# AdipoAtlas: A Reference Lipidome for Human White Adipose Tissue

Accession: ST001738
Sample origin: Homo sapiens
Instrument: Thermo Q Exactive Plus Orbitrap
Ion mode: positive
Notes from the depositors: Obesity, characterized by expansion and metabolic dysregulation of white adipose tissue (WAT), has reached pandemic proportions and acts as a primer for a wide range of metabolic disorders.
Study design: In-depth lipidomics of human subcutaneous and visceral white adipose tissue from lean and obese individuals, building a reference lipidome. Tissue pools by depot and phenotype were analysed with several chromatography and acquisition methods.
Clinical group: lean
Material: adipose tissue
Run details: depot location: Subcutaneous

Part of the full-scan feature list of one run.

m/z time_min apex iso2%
821.650 19.88 1.7e6 16
795.634 19.88 1.7e6 12
802.631 19.88 8.5e5 -
752.556 19.88 7.9e5 -
652.600 19.88 6.2e5 -
1130.753 19.88 6.0e5 27
149.023 19.89 2.6e6 -
125.986 19.89 1.2e6 -
146.980 19.90 3.7e6 -
105.954 19.92 5.4e5 -
668.595 19.92 2.2e6 13
214.085 19.92 1.7e6 -
631.527 19.92 1.0e6 -
605.511 19.92 8.0e5 -
226.951 19.93 1.6e6 -
646.613 19.94 1.4e6 -
146.980 19.95 3.3e6 -
851.671 19.98 5.8e5 -
184.073 20.00 1.7e6 -
850.668 20.02 1.0e6 -
746.605 20.03 1.3e6 -
825.656 20.03 7.9e5 -
787.604 20.03 7.5e5 -
876.683 20.03 5.9e5 22
114.092 20.04 1.6e6 -
118.065 20.06 1.9e6 -
836.167 20.06 1.7e6 -
824.652 20.06 1.4e6 -
798.637 20.06 1.1e6 -
654.566 20.06 1.0e6 13
817.696 20.06 6.3e5 -
774.637 20.07 4.8e6 -
837.672 20.07 3.9e6 -
184.073 20.07 3.0e6 -
748.621 20.07 2.7e6 -
851.640 20.07 1.9e6 -
904.656 20.07 1.7e6 -
1243.008 20.07 5.8e5 -
104.107 20.07 5.5e5 -
594.582 20.08 5.4e5 -
146.980 20.10 3.1e6 -
141.000 20.11 5.3e6 -
1242.507 20.11 7.5e5 -
214.095 20.12 1.7e6 -
426.319 20.12 9.0e5 -
214.084 20.14 2.0e6 -
813.644 20.15 7.4e5 -
816.693 20.16 3.4e6 -
903.653 20.16 3.3e6 -
970.725 20.16 1.4e6 29
749.624 20.16 1.2e6 -
626.572 20.16 7.2e5 -
813.724 20.16 7.0e5 -
776.644 20.16 6.0e5 -
920.710 20.17 7.6e5 -
620.597 20.17 7.3e5 -
810.681 20.17 6.8e5 -
971.641 20.17 6.2e5 -
842.663 20.17 5.7e5 -
146.980 20.18 3.0e6 -
223.096 20.19 1.3e6 -
832.663 20.19 7.9e5 -
141.000 20.21 5.3e6 -
214.095 20.21 1.5e6 -
215.089 20.22 1.8e6 -
160.023 20.22 8.1e5 -
214.085 20.24 1.7e6 -
184.073 20.24 2.8e6 -
766.654 20.24 5.3e5 -
592.603 20.27 7.7e5 -
822.658 20.28 1.3e6 -
680.582 20.28 9.4e5 -
141.000 20.30 5.6e6 -
214.095 20.33 1.5e6 -
118.065 20.34 2.0e6 -
184.073 20.37 3.8e6 -
825.624 20.37 1.3e6 -
946.725 20.37 6.3e5 26
810.152 20.37 1.3e6 -
816.647 20.38 3.1e6 17
877.637 20.38 2.6e6 18
784.666 20.38 7.1e5 20
508.545 20.38 5.4e5 -
413.311 20.39 6.0e5 -
214.084 20.40 1.6e6 -
118.065 20.43 2.0e6 -
141.000 20.43 5.1e6 -
177.055 20.43 2.6e6 -
103.956 20.43 1.2e6 -
806.647 20.43 8.0e5 18
214.084 20.45 1.7e6 -
223.096 20.46 1.4e6 -
790.632 20.47 8.9e5 -
146.980 20.48 3.1e6 -
177.055 20.48 2.7e6 -
141.000 20.52 4.9e6 -
121.123 20.53 1.0e6 -
596.561 20.53 9.6e5 -
146.980 20.54 3.2e6 -
601.516 20.54 1.1e6 -
